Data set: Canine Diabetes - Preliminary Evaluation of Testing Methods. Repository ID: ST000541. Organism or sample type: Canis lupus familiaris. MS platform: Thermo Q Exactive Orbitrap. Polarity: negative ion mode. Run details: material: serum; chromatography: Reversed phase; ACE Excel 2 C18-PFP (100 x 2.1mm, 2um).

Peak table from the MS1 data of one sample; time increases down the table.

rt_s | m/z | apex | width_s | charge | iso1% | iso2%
608 | 186.041 | 3.6e4 | 3 | - | - | -
611 | 104.954 | 1.8e5 | 83 | - | - | -
611 | 92.928 | 5.8e4 | 83 | - | - | -
611 | 273.088 | 4.4e4 | 4 | - | - | -
612 | 533.130 | 5.0e4 | 4 | - | - | -
612 | 241.018 | 4.6e4 | 11 | - | - | -
612 | 239.002 | 4.5e4 | 7 | - | - | -
612 | 427.197 | 3.0e4 | 7 | - | - | -
613 | 223.097 | 3.8e4 | 3 | - | - | -
613 | 498.290 | 5.5e4 | 5 | 1 | 33 | -
614 | 347.244 | 1.6e5 | 4 | - | - | -
614 | 166.924 | 1.4e5 | 84 | - | - | -
614 | 275.023 | 5.9e4 | 6 | - | - | -
614 | 181.087 | 3.2e4 | 5 | - | - | -
615 | 159.103 | 1.9e5 | 5 | 1 | 8 | -
616 | 138.020 | 2.3e5 | 14 | 1 | 6 | -
616 | 155.071 | 4.4e4 | 6 | - | - | -
616 | 528.294 | 3.4e4 | 7 | - | - | -
617 | 213.113 | 1.6e5 | 4 | - | - | -
617 | 319.130 | 1.6e5 | 3 | - | - | -
617 | 259.028 | 7.4e4 | 6 | 1 | 10 | -
617 | 244.995 | 5.5e4 | 6 | - | - | -
617 | 180.030 | 4.0e4 | 9 | - | - | -
617 | 281.003 | 3.1e4 | 10 | - | - | -
618 | 185.118 | 7.9e4 | 4 | - | - | -
618 | 264.012 | 4.9e4 | 10 | - | - | -
619 | 271.155 | 6.2e4 | 3 | - | - | -
620 | 225.113 | 4.1e5 | 3 | 1 | 13 | -
620 | 437.216 | 2.4e5 | 3 | - | - | -
620 | 110.036 | 1.5e5 | 103 | - | - | -
620 | 405.205 | 1.1e5 | 3 | - | - | -
620 | 169.087 | 7.5e4 | 4 | - | - | -
620 | 247.095 | 3.6e4 | 4 | - | - | -
620 | 215.129 | 1.4e5 | 4 | - | - | -
620 | 259.155 | 7.1e4 | 4 | - | - | -
620 | 209.085 | 6.8e4 | 6 | - | - | -
620 | 195.102 | 2.9e4 | 4 | - | - | -
622 | 449.276 | 1.1e5 | 3 | - | - | -
622 | 90.980 | 3.2e4 | 45 | - | - | -
625 | 229.054 | 3.0e5 | 7 | 1 | 12 | 5
625 | 211.098 | 9.3e4 | 4 | - | - | -
625 | 223.097 | 7.8e4 | 4 | - | - | -
625 | 373.168 | 7.6e4 | 5 | 1 | 20 | 62
625 | 427.198 | 6.4e4 | 4 | - | - | -
626 | 215.129 | 4.5e5 | 4 | - | - | -
626 | 237.111 | 5.6e4 | 5 | - | - | -
627 | 248.129 | 1.7e5 | 4 | - | - | -
628 | 439.247 | 1.7e5 | 4 | 1 | 20 | 31
628 | 205.062 | 2.3e5 | 3 | 1 | 10 | -
628 | 287.150 | 4.2e4 | 3 | - | - | -
628 | 429.213 | 4.0e4 | 5 | - | - | -
628 | 150.067 | 3.7e4 | 86 | - | - | -
629 | 275.090 | 1.1e5 | 3 | - | - | -
629 | 285.171 | 6.8e4 | 3 | - | - | -
629 | 151.040 | 4.1e4 | 4 | - | - | -
629 | 164.047 | 3.7e4 | 51 | - | - | -
629 | 126.905 | 3.1e4 | 16 | - | - | -
630 | 301.072 | 7.9e4 | 3 | - | - | -
630 | 283.155 | 3.3e4 | 4 | - | - | -
631 | 353.233 | 1.0e5 | 3 | - | - | -
631 | 329.233 | 7.6e4 | 4 | 1 | 19 | -
632 | 181.087 | 3.7e5 | 4 | 1 | 12 | -
632 | 254.979 | 2.8e5 | 6 | 1 | 11 | 8
632 | 287.140 | 1.3e5 | 3 | - | - | -
632 | 661.359 | 8.5e4 | 3 | - | - | -
632 | 217.063 | 3.8e4 | 3 | - | - | -
633 | 310.164 | 1.5e5 | 3 | - | - | -
633 | 173.118 | 1.2e5 | 3 | - | - | -
633 | 180.079 | 5.2e4 | 4 | - | - | -
633 | 417.213 | 3.1e4 | 4 | - | - | -
634 | 215.129 | 4.0e4 | 3 | - | - | -
634 | 299.186 | 3.1e4 | 4 | - | - | -
634 | 138.067 | 2.9e4 | 89 | - | - | -
634 | 120.057 | 8.8e4 | 104 | - | - | -
634 | 237.023 | 8.7e4 | 11 | 1 | 15 | -
634 | 82.029 | 2.9e4 | 51 | - | - | -
635 | 439.247 | 1.5e5 | 4 | - | - | -
635 | 210.041 | 5.5e4 | 5 | - | - | -
635 | 441.244 | 4.7e4 | 4 | - | - | -
636 | 249.111 | 6.9e4 | 4 | - | - | -
636 | 234.984 | 3.1e4 | 7 | - | - | -
638 | 169.087 | 1.1e5 | 4 | - | - | -
638 | 143.108 | 4.5e4 | 3 | - | - | -
638 | 267.087 | 4.0e4 | 4 | - | - | -
639 | 498.290 | 1.1e5 | 4 | 1 | 36 | -
639 | 236.129 | 9.4e4 | 3 | 1 | 12 | -
639 | 187.098 | 8.1e4 | 4 | - | - | -
641 | 254.093 | 2.6e5 | 4 | 1 | 15 | -
641 | 91.030 | 4.3e4 | 78 | - | - | -
642 | 293.139 | 2.1e5 | 4 | - | - | -
642 | 115.040 | 8.5e4 | 4 | - | - | -
642 | 141.092 | 4.2e4 | 4 | - | - | -
642 | 329.233 | 3.8e4 | 4 | - | - | -
642 | 121.944 | 3.9e4 | 51 | - | - | -
643 | 136.910 | 5.3e4 | 84 | - | - | -
643 | 253.017 | 4.6e4 | 6 | - | - | -
644 | 227.129 | 1.3e5 | 3 | - | - | -
645 | 225.150 | 1.1e5 | 4 | - | - | -
645 | 405.205 | 3.0e4 | 4 | - | - | -
646 | 659.344 | 1.7e5 | 4 | - | - | -
